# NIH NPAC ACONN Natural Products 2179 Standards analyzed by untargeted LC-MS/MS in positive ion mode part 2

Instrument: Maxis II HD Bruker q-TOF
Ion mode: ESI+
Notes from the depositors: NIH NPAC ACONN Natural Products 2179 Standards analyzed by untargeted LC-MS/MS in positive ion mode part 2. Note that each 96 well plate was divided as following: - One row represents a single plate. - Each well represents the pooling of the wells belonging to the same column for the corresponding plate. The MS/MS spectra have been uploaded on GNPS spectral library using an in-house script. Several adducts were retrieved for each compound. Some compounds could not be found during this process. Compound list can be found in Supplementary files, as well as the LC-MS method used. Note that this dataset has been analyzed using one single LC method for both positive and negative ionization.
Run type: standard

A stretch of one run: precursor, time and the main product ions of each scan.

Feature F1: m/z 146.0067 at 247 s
70.951 9
74.953 9
78.013 15
86.003 44
86.970 20
87.904 9
88.910 9
89.939 15
95.009 92
95.075 11
96.000 45
98.947 8
99.935 8
100.918 18
104.014 100
108.960 10
108.994 19
116.907 9
117.906 5
118.917 6
123.990 15
125.012 17
126.966 8
135.919 24

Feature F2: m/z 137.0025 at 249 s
77.987 7
86.004 23
86.992 100
92.000 7
95.007 61
95.999 53
97.005 8
99.002 10
104.013 28
107.988 4
116.004 4
116.995 9

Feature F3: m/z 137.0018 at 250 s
78.009 7
86.001 20
86.992 38
88.918 4
95.010 100
95.998 79
102.953 5
104.014 52

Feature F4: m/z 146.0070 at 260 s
71.937 24
72.958 15
80.116 17
86.000 17
90.947 28
94.991 20
95.008 100
95.984 22
96.001 32
98.086 9
102.000 9
104.012 31
107.967 28
111.067 29
117.971 21
123.965 21
134.920 11
138.930 19

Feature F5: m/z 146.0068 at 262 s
72.990 50
76.998 20
77.988 56
95.006 63
96.973 47
104.012 100
108.960 21
116.008 63
123.849 18
124.016 45
125.011 44

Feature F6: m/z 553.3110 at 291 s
79.020 6
147.120 6
251.048 100
252.050 7
307.111 57
308.113 6
363.173 79
364.177 13
419.235 49
420.243 9
475.299 35

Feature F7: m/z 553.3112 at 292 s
79.021 6
175.015 5
225.046 5
251.010 4
251.048 100
252.051 8
307.110 54
363.136 8
363.174 92
364.177 13
365.188 4
419.173 4
419.236 44
420.238 12
475.257 4
475.302 32
476.305 9

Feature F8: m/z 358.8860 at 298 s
121.939 14
123.911 8
137.931 14
140.949 14
152.954 47
153.958 32
156.942 9
163.065 9
167.938 15
170.950 12
171.965 8
185.950 15
192.868 8
194.890 10
201.944 9
202.851 9
203.006 9
207.910 12
209.873 10
224.878 16
225.871 9
226.883 9
239.884 9
243.863 8
252.874 12
254.892 8
268.882 10
270.888 68
272.907 11
280.874 57
288.900 28
298.882 100
299.888 16
300.882 10
316.819 12
316.892 32

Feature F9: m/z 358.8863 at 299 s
80.009 7
105.033 11
122.943 11
135.969 6
137.931 11
139.919 6
152.949 36
153.960 40
154.962 6
156.944 13
163.954 7
180.951 6
185.949 12
194.868 14
207.904 5
213.956 6
228.898 6
229.905 7
230.893 6
232.929 9
236.885 10
240.880 10
252.875 9
254.902 5
270.886 31
271.889 10
272.893 17
275.905 6
280.835 6
280.873 39
281.257 8
282.863 7
288.900 51
289.891 10
298.881 100
316.891 15

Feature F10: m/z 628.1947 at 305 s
73.046 17
91.057 29
109.069 4
149.044 7
167.056 14
207.030 4
223.063 49
224.064 6
225.043 100
226.042 15
227.021 3
227.041 4
266.998 5
281.052 10
283.031 10
285.010 57
286.004 7
287.008 3
297.084 11
299.062 82
300.064 16
301.061 7
303.021 10
341.014 7
343.007 5
344.978 3
355.069 75
356.073 18
357.069 6
359.032 14
360.032 3
371.103 39
372.099 11
373.078 6
429.092 11
445.116 8

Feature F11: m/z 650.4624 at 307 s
133.106 2
135.043 2
160.953 2
161.095 2
280.300 2
282.316 52
283.318 13
298.316 4
324.330 2
502.430 3
650.465 100

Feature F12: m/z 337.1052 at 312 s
79.020 13
102.918 17
116.117 11
149.064 27
150.133 12
152.954 9
153.961 15
154.969 15
155.961 15
170.970 20
198.974 15
200.957 13
230.959 10
256.267 15
259.952 12
276.984 8
320.243 6
337.103 100

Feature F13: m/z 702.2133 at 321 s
73.046 25
91.057 30
149.046 7
167.056 26
223.064 45
224.064 8
225.042 85
226.044 15
227.036 6
266.999 9
268.979 5
281.054 10
283.031 9
285.010 56
286.009 10
287.008 5
297.083 18
299.062 100
300.063 18
301.060 9
303.021 9
341.017 7
342.998 6
355.071 87
356.071 21
357.069 8
359.029 42
360.031 9
361.030 5
371.102 52
372.104 13
373.099 7
429.090 37
430.091 11
445.122 16
446.123 8

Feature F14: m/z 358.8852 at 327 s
92.960 12
105.044 11
122.944 14
137.931 13
137.963 12
140.955 17
142.945 17
147.922 11
152.951 63
153.959 73
155.955 11
156.945 17
170.962 55
187.115 11
193.886 24
206.867 11
209.859 13
212.877 11
216.979 12
224.882 30
226.189 13
228.898 19
241.036 17
244.871 14
252.876 58
254.895 35
255.852 12
270.885 52
280.874 98
288.898 100
298.886 92
300.875 16
302.253 11
305.897 11
316.900 47
340.352 15

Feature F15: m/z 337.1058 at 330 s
71.087 12
85.098 15
88.076 6
96.059 7
130.160 7
131.098 16
149.130 6
152.953 4
154.970 11
170.961 18
172.954 11
172.991 15
178.075 6
182.883 4
197.959 8
212.955 4
214.868 8
235.100 8
256.262 6
259.873 7
273.897 5
288.975 5
321.317 7
337.102 100

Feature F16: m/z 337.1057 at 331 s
97.062 9
116.972 9
139.145 10
142.123 8
142.943 15
154.957 6
159.997 11
169.000 10
190.902 6
190.947 12
193.833 9
198.099 4
198.954 17
202.854 9
204.008 8
214.872 6
218.864 6
226.967 5
228.957 6
230.999 5
240.946 7
260.131 11
261.239 6
302.241 6
337.105 100

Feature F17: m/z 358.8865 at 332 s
79.023 10
100.040 13
106.039 17
123.947 22
136.951 10
137.929 10
138.934 16
152.950 45
153.959 81
155.140 13
156.930 11
156.948 14
157.962 11
166.941 24
167.017 13
170.959 31
185.942 32
188.970 12
194.888 17
209.873 13
224.885 21
237.041 12
246.904 11
252.874 57
253.882 11
254.894 22
255.125 15
268.877 17
270.887 87
271.889 30
272.289 11
272.901 28
280.868 39
290.891 12
298.882 100
350.983 12

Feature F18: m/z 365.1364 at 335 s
96.045 4
116.987 3
131.087 4
133.974 4
139.925 4
150.014 4
155.956 2
171.098 2
172.959 5
207.067 10
225.859 5
233.078 5
235.031 3
243.104 5
244.016 3
246.912 4
251.056 2
254.873 4
273.888 4
280.124 4
284.292 3
296.865 3
300.875 10
301.872 3
302.970 4
309.071 3
311.194 4
330.036 10
344.003 4
365.133 100

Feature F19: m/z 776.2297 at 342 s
73.046 16
91.057 33
149.045 11
167.055 25
223.064 40
224.065 8
225.043 55
226.044 9
239.095 5
267.001 7
281.052 12
283.028 7
285.010 51
286.012 8
287.006 5
297.084 15
299.062 100
300.065 22
301.061 8
303.018 9
344.981 5
355.070 76
356.072 24
357.065 7
359.029 32
360.030 8
361.032 4
371.102 41
372.103 11
373.090 9
415.036 5
429.090 29
430.093 7
445.122 21
446.122 7
503.112 7

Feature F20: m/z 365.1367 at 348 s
91.052 6
105.043 4
143.921 5
154.947 5
155.957 3
156.940 6
172.073 3
178.066 3
184.888 2
195.879 13
196.908 5
207.064 9
212.863 6
227.986 3
242.895 2
243.105 5
252.966 4
258.881 4
261.892 6
272.897 5
274.914 5
282.874 11
287.318 4
290.894 2
291.977 5
300.878 25
302.888 6
319.219 3
342.007 3
348.051 3
365.137 100

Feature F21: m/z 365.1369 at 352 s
76.935 8
106.051 6
124.939 3
125.907 3
130.161 8
134.931 2
140.947 4
141.938 5
149.118 3
151.099 6
157.951 4
162.929 4
168.936 4
172.963 5
175.945 4
176.944 3
177.092 4
179.087 4
179.141 6
196.871 2
214.869 7
218.859 5
219.958 3
228.880 5
235.075 7
244.888 4
257.149 5
265.889 10
291.869 3
300.882 15
338.005 6
342.019 4
365.137 100

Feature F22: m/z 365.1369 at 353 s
118.959 8
124.933 3
141.094 4
144.928 3
147.115 3
151.097 3
154.946 4
155.954 5
157.948 5
160.957 5
186.882 3
193.918 4
227.850 5
230.863 2
252.870 2
254.870 2
265.120 4
272.881 3
279.167 3
282.874 4
290.905 12
300.885 18
304.828 3
304.866 2
306.236 4
318.898 3
326.997 4
343.005 7
363.124 3
365.140 100

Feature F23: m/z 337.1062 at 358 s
79.018 8
80.092 10
134.931 7
135.001 5
145.084 8
149.057 10
151.150 8
152.950 7
160.923 9
176.996 8
180.949 8
198.030 7
198.963 7
222.858 6
238.075 6
240.915 11
258.953 9
303.320 10
319.167 9
337.107 100

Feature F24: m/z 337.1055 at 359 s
82.942 5
101.004 9
116.056 7
143.000 9
152.956 7
153.991 6
154.968 5
155.176 5
165.943 6
170.189 7
170.964 6
178.911 5
181.026 3
200.961 12
204.874 5
213.102 5
227.065 4
284.102 5
337.106 100

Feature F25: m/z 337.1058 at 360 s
79.012 9
100.111 13
116.062 6
128.984 6
132.994 7
142.946 4
153.990 7
154.960 5
155.986 5
165.983 6
170.961 8
172.082 5
174.986 7
190.990 12
197.962 6
200.857 5
203.137 4
205.992 6
211.028 5
212.089 8
212.952 4
230.964 6
232.992 15
266.967 7
269.882 9
276.981 7
308.893 6
321.318 5
337.104 100

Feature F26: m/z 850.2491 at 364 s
73.046 18
91.057 40
149.043 12
167.055 27
223.063 32
224.068 7
225.043 54
226.042 6
227.039 6
239.097 8
267.002 5
281.049 11
282.048 5
283.029 6
285.009 54
286.011 11
297.083 16
299.062 100
300.062 17
301.059 7
303.017 8
342.998 8
344.982 5
355.069 93
356.070 19
357.068 6
359.027 48
360.029 12
361.030 8
371.101 65
372.101 18
373.093 10
429.088 29
430.096 5
445.121 19
446.120 7

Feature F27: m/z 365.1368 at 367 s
82.945 3
99.937 4
105.032 7
131.160 4
135.008 3
141.918 3
154.950 3
157.952 2
163.074 5
167.164 4
175.083 4
180.079 4
192.190 3
210.847 2
212.872 3
228.956 4
243.098 4
277.153 2
282.861 2
296.986 3
300.878 19
311.044 5
312.984 2
326.994 3
342.019 3
365.135 100

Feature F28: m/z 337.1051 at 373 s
95.083 8
111.968 7
132.989 8
140.951 10
143.000 9
147.037 7
152.959 14
154.948 4
154.974 11
155.983 14
169.972 9
170.960 8
183.006 8
198.957 7
199.957 7
214.965 8
226.978 7
229.036 7
232.995 7
256.058 4
258.927 9
258.957 6
279.150 5
337.105 100

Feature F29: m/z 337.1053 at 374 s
79.018 12
100.112 10
124.086 11
134.995 8
152.954 13
155.090 6
170.992 7
172.959 19
180.943 9
184.971 5
198.971 11
227.036 9
296.331 7
337.108 100

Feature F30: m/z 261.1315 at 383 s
77.943 3
79.020 7
89.035 3
92.949 7
94.073 3
95.049 4
102.920 4
106.920 3
120.927 3
126.967 3
128.059 5
133.065 3
137.096 6
139.073 3
139.991 4
152.949 6
154.945 6
155.946 4
158.938 3
166.964 4
170.994 15
172.957 3
173.925 3
175.109 3
175.998 4
180.990 12
182.955 3
184.943 4
189.006 3
190.990 4
194.008 8
203.996 3
222.983 6
232.993 3
240.872 3
261.132 100

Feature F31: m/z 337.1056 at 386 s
83.083 8
104.946 6
132.990 13
135.118 8
138.090 7
152.954 21
162.006 6
172.964 13
237.112 6
252.055 8
258.958 6
258.986 7
296.339 4
337.107 100

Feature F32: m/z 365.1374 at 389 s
74.937 4
142.156 4
154.946 2
156.944 3
172.951 2
224.069 3
230.925 6
231.900 4
257.068 2
258.870 4
272.888 5
277.209 3
300.877 14
305.871 3
323.089 2
342.029 4
342.977 6
365.140 100

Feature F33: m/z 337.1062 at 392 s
103.953 5
140.953 6
148.979 12
153.993 7
169.018 11
198.931 11
209.882 12
212.956 11
232.996 12
258.961 11
259.136 10
276.948 8
279.081 9
337.109 100

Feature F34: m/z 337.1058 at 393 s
79.019 12
116.987 13
122.933 9
155.953 8
157.023 8
158.944 6
164.960 6
184.888 6
189.001 7
190.900 4
198.956 9
214.107 8
254.082 8
309.328 4
315.038 13
337.104 100

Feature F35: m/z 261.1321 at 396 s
77.021 3
79.019 9
95.048 3
117.072 3
119.082 2
123.043 4
124.920 3
125.944 7
128.060 5
130.032 3
138.953 6
146.075 5
154.948 19
164.109 3
166.967 3
170.997 20
174.007 2
178.989 2
179.077 4
180.079 4
180.994 2
184.946 7
186.812 4
188.794 6
189.097 3
190.984 3
191.987 2
204.106 4
206.062 5
220.865 3
228.906 4
233.905 3
238.910 4
246.912 3
256.885 3
261.132 100

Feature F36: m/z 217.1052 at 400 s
80.946 29
90.975 10
130.916 9
144.997 8
158.100 14
214.879 6
217.105 100

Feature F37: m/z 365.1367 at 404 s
82.944 6
130.161 5
136.936 6
162.994 4
187.952 5
195.125 7
205.077 5
229.012 9
229.040 4
243.102 11
244.052 4
260.893 4
272.887 12
297.030 4
298.932 5
299.132 8
300.883 18
320.891 4
343.025 5
365.138 100

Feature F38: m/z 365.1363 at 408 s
80.946 2
101.069 4
116.140 4
130.161 4
132.913 7
156.961 6
159.114 4
163.073 4
176.060 5
184.891 4
211.868 6
216.152 4
219.018 3
221.851 5
243.108 7
251.125 4
300.880 7
307.136 4
311.976 4
334.227 6
342.030 2
365.136 100

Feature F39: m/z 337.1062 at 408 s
105.030 45
120.879 51
140.927 85
156.947 66
160.028 42
163.146 22
166.133 54
170.961 53
174.989 62
184.163 40
184.885 51
247.243 61
248.978 100
265.101 56
299.032 39
309.013 24

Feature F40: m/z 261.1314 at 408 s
79.017 3
91.053 3
104.910 3
105.072 3
116.974 4
122.920 4
124.935 7
133.063 4
148.900 4
152.930 5
152.981 2
154.943 5
156.959 3
158.947 5
162.984 3
166.961 6
170.882 3
170.994 12
171.993 4
172.033 5
174.972 2
176.001 3
179.111 3
184.940 3
186.050 3
189.003 2
189.087 3
192.977 2
194.020 2
200.952 3
204.006 3
205.072 3
216.063 3
218.971 2
233.000 5
261.131 100
